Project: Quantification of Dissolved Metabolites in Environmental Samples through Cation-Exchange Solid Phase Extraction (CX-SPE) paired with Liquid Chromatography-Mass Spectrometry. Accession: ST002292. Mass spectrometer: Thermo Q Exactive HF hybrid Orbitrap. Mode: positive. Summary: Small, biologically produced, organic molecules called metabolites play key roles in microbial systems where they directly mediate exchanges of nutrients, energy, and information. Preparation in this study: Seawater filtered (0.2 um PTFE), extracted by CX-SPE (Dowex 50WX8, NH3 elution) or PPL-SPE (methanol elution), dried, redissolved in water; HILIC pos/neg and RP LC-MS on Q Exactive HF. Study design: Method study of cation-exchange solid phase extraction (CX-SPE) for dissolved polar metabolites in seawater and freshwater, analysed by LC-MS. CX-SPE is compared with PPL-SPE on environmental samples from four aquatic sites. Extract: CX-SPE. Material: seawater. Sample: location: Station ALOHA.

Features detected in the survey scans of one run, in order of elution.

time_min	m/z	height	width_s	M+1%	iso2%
5.41	144.102	2.2e4	24	-	-
5.41	82.066	2.1e4	11	-	-
5.41	247.166	2.1e4	10	-	-
5.41	369.102	1.7e4	6	-	-
5.41	410.184	1.7e4	5	-	-
5.41	108.056	1.7e4	7	-	-
5.42	114.067	9.9e4	21	-	-
5.42	112.062	2.2e4	14	-	-
5.42	149.060	1.9e4	21	-	-
5.44	116.107	1.3e5	24	-	-
5.44	100.040	3.3e4	23	-	-
5.44	110.080	2.6e4	29	-	-
5.44	212.165	2.0e4	12	-	-
5.44	464.993	1.8e4	7	-	-
5.44	680.996	1.7e4	7	-	-
5.45	141.066	3.3e4	21	-	-
5.45	328.202	2.1e4	23	-	-
5.45	175.140	2.0e4	14	-	-
5.45	398.265	1.7e4	7	-	-
5.45	113.084	1.7e4	12	-	-
5.45	120.056	1.6e4	9	-	-
5.47	226.054	1.8e4	9	-	-
5.49	161.096	2.1e4	63	-	-
5.49	88.022	2.0e4	6	-	-
5.50	105.045	1.1e5	11	-	-
5.50	154.086	1.8e4	29	-	-
5.50	385.197	1.8e4	7	-	-
5.52	245.113	2.4e4	39	-	-
5.52	286.202	2.1e4	15	-	-
5.53	73.066	1.9e4	25	-	-
5.53	388.254	1.7e4	9	-	-
5.53	329.171	1.6e4	6	-	-
5.55	506.206	2.9e4	173	-	-
5.55	406.204	2.6e4	21	-	-
5.55	340.123	2.5e4	19	-	-
5.55	226.122	2.5e4	31	-	-
5.55	227.184	2.5e4	22	-	-
5.55	207.124	2.1e4	16	-	-
5.55	277.155	2.1e4	46	-	-
5.55	331.187	2.1e4	7	-	-
5.55	226.211	2.0e4	26	-	-
5.55	371.229	1.9e4	17	-	-
5.55	163.123	1.7e4	6	-	-
5.56	281.150	2.8e4	169	-	-
5.56	179.064	2.3e4	15	-	-
5.56	194.129	1.9e4	35	-	-
5.56	289.176	1.7e4	12	-	-
5.58	117.103	3.0e4	33	-	-
5.58	366.211	2.9e4	108	-	-
5.58	540.535	2.5e4	23	-	-
5.58	216.124	2.4e4	24	-	-
5.58	173.092	2.0e4	11	-	-
5.58	108.045	1.6e4	12	-	-
5.60	257.152	8.0e4	8	-	-
5.60	202.108	1.9e4	10	-	-
5.61	126.078	3.1e4	27	-	-
5.61	175.098	2.4e4	41	-	-
5.61	123.081	2.2e4	7	-	-
5.61	209.129	2.0e4	14	-	-
5.61	105.074	1.8e4	12	-	-
5.61	355.103	1.7e4	8	-	-
5.63	504.124	1.8e4	10	-	-
5.63	67.030	1.6e4	23	-	-
5.64	115.123	2.3e4	12	-	-
5.64	393.291	2.2e4	10	-	-
5.64	318.301	2.0e4	5	-	-
5.64	105.034	1.8e4	14	-	-
5.66	84.045	3.5e4	17	-	-
5.66	181.034	2.5e4	20	-	-
5.66	252.138	2.1e4	8	-	-
5.67	117.066	3.2e4	33	-	-
5.67	416.374	1.7e4	4	-	-
5.69	247.166	3.0e4	8	-	-
5.69	505.121	2.7e4	30	-	-
5.69	233.916	2.2e4	14	-	-
5.69	137.082	1.9e4	7	-	-
5.70	251.055	2.8e4	57	-	-
5.70	422.203	2.1e4	6	-	-
5.70	218.212	1.9e4	7	-	-
5.70	134.097	1.8e4	9	-	-
5.70	113.084	1.6e4	12	-	-
5.70	273.147	1.6e4	5	-	-
5.74	132.066	3.1e4	28	-	-
5.75	245.981	4.1e4	15	-	-
5.75	467.147	3.1e4	23	-	-
5.75	512.504	2.8e4	11	-	-
5.75	657.256	2.6e4	21	-	-
5.75	88.051	2.5e4	39	-	-
5.75	355.103	2.3e4	11	-	-
5.75	435.087	2.1e4	6	-	-
5.75	410.184	2.0e4	15	-	-
5.77	137.108	2.8e4	208	-	-
5.77	155.087	2.6e4	36	-	-
5.77	164.107	1.8e4	9	-	-
5.78	445.668	3.4e4	13	-	-
5.78	170.097	2.3e4	13	-	-
5.78	245.079	1.9e4	20	-	-
5.78	188.129	1.8e4	15	-	-
5.78	388.197	1.7e4	13	-	-
5.80	290.269	7.7e4	315	-	-
5.80	493.327	2.4e4	21	-	-
5.81	445.384	5.3e4	73	-	-
5.81	261.160	3.0e4	20	-	-
5.81	411.261	2.9e4	29	-	-
5.81	452.322	2.9e4	13	-	-
5.81	224.100	2.7e4	38	-	-
5.81	277.155	2.3e4	11	-	-
5.81	234.186	2.0e4	10	-	-
5.81	616.264	1.9e4	9	-	-
5.83	119.069	4.6e4	5	-	-
5.83	227.278	3.9e4	16	-	-
5.83	79.042	3.6e4	8	-	-
5.83	421.234	3.5e4	8	-	-
5.83	315.218	3.2e4	32	-	-
5.83	178.058	3.0e4	143	-	-
5.83	123.081	2.7e4	7	-	-
5.83	121.029	2.5e4	6	-	-
5.83	140.071	2.3e4	6	-	-
5.83	100.087	2.2e4	49	-	-
5.83	209.129	2.0e4	13	-	-
5.83	310.311	1.9e4	8	-	-
5.84	415.212	5.9e4	271	-	-
5.84	323.057	4.1e4	5	-	-
5.84	141.139	2.9e4	7	-	-
5.87	105.045	1.2e5	22	-	-
5.87	106.053	9.7e4	450	-	-
5.87	169.097	3.3e4	12	-	-
5.87	340.123	2.7e4	7	-	-
5.87	141.507	2.6e4	7	-	-
5.87	247.166	2.6e4	8	-	-
5.87	149.014	2.3e4	15	-	-
5.87	82.049	2.1e4	9	-	-
5.87	149.060	2.1e4	19	-	-
5.89	257.153	9.0e4	16	-	-
5.89	721.508	7.5e4	241	53	-
5.89	286.249	4.4e4	113	-	-
5.89	399.973	2.9e4	7	-	-
5.89	198.149	2.9e4	9	-	-
5.89	339.265	2.6e4	12	-	-
5.89	464.993	2.6e4	8	-	-
5.89	95.086	2.5e4	6	-	-
5.90	118.069	2.9e4	7	-	-
5.90	164.119	2.9e4	9	-	-
5.90	484.058	2.6e4	8	-	-
5.90	163.087	2.5e4	44	-	-
5.90	211.108	2.5e4	16	-	-
5.92	127.073	9.1e4	5	-	-
5.92	401.248	5.4e4	27	-	-
5.92	460.270	4.8e4	32	-	-
5.92	370.234	3.1e4	6	-	-
5.92	95.070	3.1e4	7	-	-
5.92	371.328	2.7e4	7	-	-
5.92	218.212	2.5e4	7	-	-
5.92	82.946	2.4e4	14	-	-
5.92	372.961	2.4e4	8	-	-
5.93	420.121	1.2e5	127	-	-
5.93	140.986	7.8e4	25	-	-
5.93	119.069	6.9e4	7	-	-
5.93	96.077	5.9e4	13	-	-
5.93	288.290	5.3e4	272	-	-
5.93	210.044	4.5e4	17	-	-
5.93	134.097	4.3e4	15	-	-
5.93	97.051	4.0e4	20	-	-
5.93	150.091	3.6e4	12	-	-
5.93	195.088	3.5e4	12	-	-
5.93	198.124	2.8e4	7	-	-
5.93	244.154	2.0e4	7	-	-
5.95	80.050	1.3e5	8	-	-
5.95	405.200	1.1e5	85	24	-
5.95	70.066	1.1e5	28	-	-
5.95	96.056	9.2e4	14	-	-
5.95	107.061	6.4e4	11	-	-
5.95	78.035	5.8e4	11	-	-
5.95	141.161	4.9e4	7	-	-
5.95	394.190	4.7e4	81	-	-
5.95	106.066	4.2e4	16	-	-
5.95	505.121	3.8e4	6	-	-
5.95	232.062	3.3e4	15	-	-
5.97	492.325	6.2e4	49	-	-
5.97	144.081	6.1e4	18	-	-
5.97	474.269	5.5e4	47	-	-
5.97	146.118	4.6e4	43	-	-
5.97	126.078	3.9e4	26	-	-
5.97	475.298	3.7e4	46	-	-
5.97	398.126	3.6e4	54	-	-
5.97	680.481	3.6e4	29	-	-
5.97	93.035	2.6e4	51	-	-
5.97	140.959	2.5e4	15	-	-
5.98	140.950	5.5e4	19	-	-
5.98	144.138	4.7e4	25	-	-
5.98	84.081	3.2e4	153	-	-
5.98	540.536	2.2e4	9	-	-
5.98	207.124	2.2e4	12	-	-
6.00	113.060	3.0e4	8	-	-
6.01	339.622	1.1e5	76	-	-
6.01	105.045	9.2e4	4	-	-
6.01	352.048	4.2e4	12	-	-
6.01	180.160	4.0e4	5	-	-
6.01	98.985	3.6e4	266	-	-
6.01	220.134	2.9e4	12	-	-
6.01	113.079	2.8e4	16	-	-
6.01	141.199	2.7e4	11	-	-
6.01	109.102	2.6e4	45	-	-
6.03	131.082	5.6e4	37	-	-
6.03	141.197	5.0e4	21	-	-
6.03	422.203	3.1e4	8	-	-
6.03	110.080	2.3e4	7	-	-
6.03	82.066	2.0e4	9	-	-
6.05	91.042	3.6e4	31	-	-
6.05	411.261	3.1e4	5	-	-
6.05	61.062	2.6e4	43	-	-
6.06	380.174	8.2e4	70	-	-
6.06	312.276	5.7e4	92	-	-
6.06	442.275	5.3e4	135	-	-
6.06	227.276	4.6e4	19	-	-
6.06	193.002	3.8e4	32	-	-
6.06	294.952	3.8e4	119	-	-
6.06	164.107	3.4e4	20	-	-
6.06	126.086	3.2e4	69	-	-
6.06	95.070	3.1e4	8	-	-
6.06	288.145	3.1e4	23	-	-
6.06	135.044	3.0e4	30	-	-
6.06	78.956	2.5e4	15	-	-
6.08	140.640	7.0e4	21	-	-
6.08	119.069	6.7e4	8	-	-
6.08	78.035	6.5e4	6	-	-
6.08	141.510	6.0e4	8	-	-
6.08	144.087	5.5e4	23	-	-
6.08	164.062	4.9e4	23	-	-
6.08	236.081	2.7e4	9	-	-
6.08	179.064	2.7e4	23	-	-
6.09	119.061	1.1e5	25	-	-
6.09	201.131	6.6e4	21	-	-
6.09	532.440	4.6e4	70	-	-
6.09	150.103	4.4e4	115	-	-
6.09	358.163	3.9e4	85	-	-
6.09	298.176	2.9e4	169	-	-
6.09	536.165	2.7e4	6	-	-
6.11	163.056	1.3e5	21	-	-
6.11	105.045	1.3e5	14	-	-
6.11	365.207	1.2e5	271	-	-
6.11	352.162	5.5e4	7	-	-
6.11	345.181	4.3e4	30	-	-
6.11	186.222	4.0e4	290	-	-
6.11	210.059	3.9e4	23	-	-
6.11	240.142	3.6e4	10	-	-
6.11	371.093	3.4e4	44	-	-
6.11	114.067	3.4e4	38	-	-
6.11	88.022	3.1e4	6	-	-
6.11	124.040	3.1e4	18	-	-
6.11	121.076	2.7e4	12	-	-
6.11	219.047	2.6e4	4	-	-
6.11	179.118	2.5e4	17	-	-
6.11	339.265	2.5e4	13	-	-
6.11	73.066	2.4e4	12	-	-
6.11	268.155	2.3e4	51	-	-
6.11	161.096	2.1e4	7	-	-
6.12	96.077	5.5e4	9	-	-
6.12	79.042	4.6e4	27	-	-
6.12	139.988	3.6e4	60	-	-
6.12	663.454	2.4e4	19	-	-
6.12	84.058	2.1e4	7	-	-
6.14	257.151	9.1e4	37	-	-
6.14	78.035	6.8e4	7	-	-
6.14	447.160	6.4e4	46	-	-
6.14	343.296	6.4e4	76	-	-
6.14	113.079	3.9e4	7	-	-
6.14	143.118	3.2e4	87	-	-
6.14	371.229	2.9e4	17	-	-
6.14	229.199	2.5e4	63	-	-
6.15	353.207	4.6e4	122	-	-
6.15	246.243	4.3e4	108	-	-
6.15	294.033	4.3e4	71	-	-
6.15	512.504	3.5e4	41	-	-
6.15	141.162	3.4e4	6	-	-
6.15	140.951	3.1e4	7	-	-
6.15	421.234	3.0e4	14	-	-
6.15	436.343	2.8e4	10	-	-
6.15	340.123	2.7e4	12	-	-
6.15	286.202	2.1e4	8	-	-
6.17	503.125	7.4e4	57	-	-
6.17	384.222	7.3e4	88	-	-
6.17	210.113	6.7e4	36	-	-
6.17	96.081	3.7e4	14	-	-
6.17	403.235	3.7e4	25	-	-
6.17	226.108	3.1e4	141	-	-
6.17	166.050	2.5e4	5	-	-
6.17	82.053	2.2e4	12	-	-
6.17	220.134	2.1e4	38	-	-
6.17	85.040	1.9e4	10	-	-
6.18	445.667	4.2e4	9	-	-
6.18	144.087	2.6e4	4	-	-
6.20	411.261	3.0e4	121	-	-
6.20	258.243	2.6e4	23	-	-
6.20	370.234	2.6e4	11	-	-
6.20	158.118	2.5e4	20	-	-
6.20	298.177	2.1e4	5	-	-
6.20	152.107	1.7e4	6	-	-
6.22	257.153	7.1e4	6	-	-
6.22	175.098	3.3e4	32	-	-
6.22	177.114	2.3e4	12	-	-
6.23	315.301	3.4e4	71	-	-
6.23	156.102	3.1e4	73	-	-
6.23	288.145	2.8e4	8	-	-
6.23	131.163	2.7e4	65	-	-
6.23	95.050	2.3e4	6	-	-
6.23	163.087	2.2e4	4	-	-
6.23	167.082	2.1e4	7	-	-
6.25	65.027	5.1e4	134	-	-
6.25	227.273	2.7e4	25	-	-
6.25	153.102	2.5e4	59	-	-
6.26	222.113	3.9e4	45	-	-
6.26	115.123	2.6e4	20	-	-
6.26	540.535	2.4e4	13	-	-
6.26	198.186	2.3e4	19	-	-
6.26	318.301	2.0e4	12	-	-
6.26	100.051	1.6e4	7	-	-
6.28	175.018	2.5e4	12	-	-
6.28	314.180	2.4e4	19	-	-
6.28	171.085	1.9e4	4	-	-
6.28	149.071	1.8e4	8	-	-
6.28	182.191	1.8e4	6	-	-
6.29	366.211	2.1e4	10	-	-
6.31	195.027	1.0e5	25	-	-
6.31	189.114	3.8e4	77	-	-
6.31	464.993	1.9e4	8	-	-
6.31	484.058	1.6e4	9	-	-
6.33	224.100	2.7e4	18	-	-
6.33	158.097	2.3e4	28	-	-
6.34	140.107	2.1e4	5	-	-
6.36	126.055	5.3e4	19	-	-
6.36	108.045	4.4e4	19	-	-
6.36	109.102	2.0e4	11	-	-
6.36	209.013	1.9e4	8	-	-
6.36	256.264	1.6e4	11	-	-
6.38	102.067	2.9e4	55	-	-
6.38	616.265	1.7e4	9	-	-
6.39	105.045	1.2e5	25	-	-
6.39	126.078	2.8e4	10	-	-
6.39	73.066	1.9e4	17	-	-
6.39	134.097	1.7e4	14	-	-
6.41	132.066	2.8e4	41	-	-
6.41	216.095	2.5e4	20	-	-
6.41	127.050	2.4e4	15	-	-
6.41	536.166	2.1e4	7	-	-
6.41	261.121	2.0e4	24	-	-
6.41	237.123	1.8e4	5	-	-
6.41	370.234	1.8e4	6	-	-
6.41	286.202	1.6e4	6	-	-
6.42	114.055	4.9e4	24	-	-
6.42	398.375	2.2e4	10	-	-
6.42	258.280	1.6e4	7	-	-
6.44	550.710	4.1e4	21	43	-
6.44	340.123	2.8e4	20	-	-
6.44	368.601	1.7e4	11	-	-
6.44	300.202	1.7e4	9	-	-
6.45	163.087	2.3e4	27	-	-
6.45	207.124	2.3e4	10	-	-
6.45	149.060	2.0e4	23	-	-
6.45	244.264	1.7e4	12	-	-
6.47	85.077	1.1e5	20	-	-
6.47	185.165	5.7e4	31	-	-
6.47	245.079	2.2e4	14	-	-
6.47	324.077	2.2e4	17	-	-
6.47	243.134	2.1e4	25	-	-
6.47	182.118	1.8e4	7	-	-
6.47	161.096	1.7e4	18	-	-
6.48	474.145	3.6e4	16	-	-
6.48	170.118	3.2e4	66	-	-
6.48	505.121	2.8e4	33	-	-
6.48	196.097	2.1e4	9	-	-
6.48	94.053	1.8e4	20	-	-
6.48	172.097	1.6e4	6	-	-
6.50	101.035	1.9e4	12	-	-
6.52	452.322	1.7e4	9	-	-
6.53	126.078	3.6e4	8	-	-
6.53	178.058	3.0e4	81	-	-
6.53	168.066	3.0e4	55	-	-
6.53	335.159	2.4e4	8	-	-
6.53	202.180	1.7e4	8	-	-
6.53	182.129	1.6e4	8	-	-
6.55	199.108	1.1e5	108	-	-
6.55	656.254	1.0e5	46	-	-
6.55	80.949	4.5e4	41	-	-
6.55	461.140	4.4e4	39	-	-
6.55	252.049	3.4e4	71	-	-
6.55	188.129	3.1e4	54	-	-
6.55	467.147	3.0e4	36	-	-
6.55	251.055	2.8e4	39	-	-
6.55	179.118	2.6e4	17	-	-
6.55	144.081	2.5e4	21	-	-
6.55	217.107	2.1e4	27	-	-
6.55	421.234	2.1e4	10	-	-
6.55	233.915	1.9e4	16	-	-
6.56	292.036	9.0e4	85	-	-
6.56	112.062	3.4e4	11	-	-
6.56	163.017	2.6e4	10	-	-
6.56	120.056	2.4e4	25	-	-
6.56	101.108	2.2e4	20	-	-
6.56	381.178	2.0e4	12	-	-
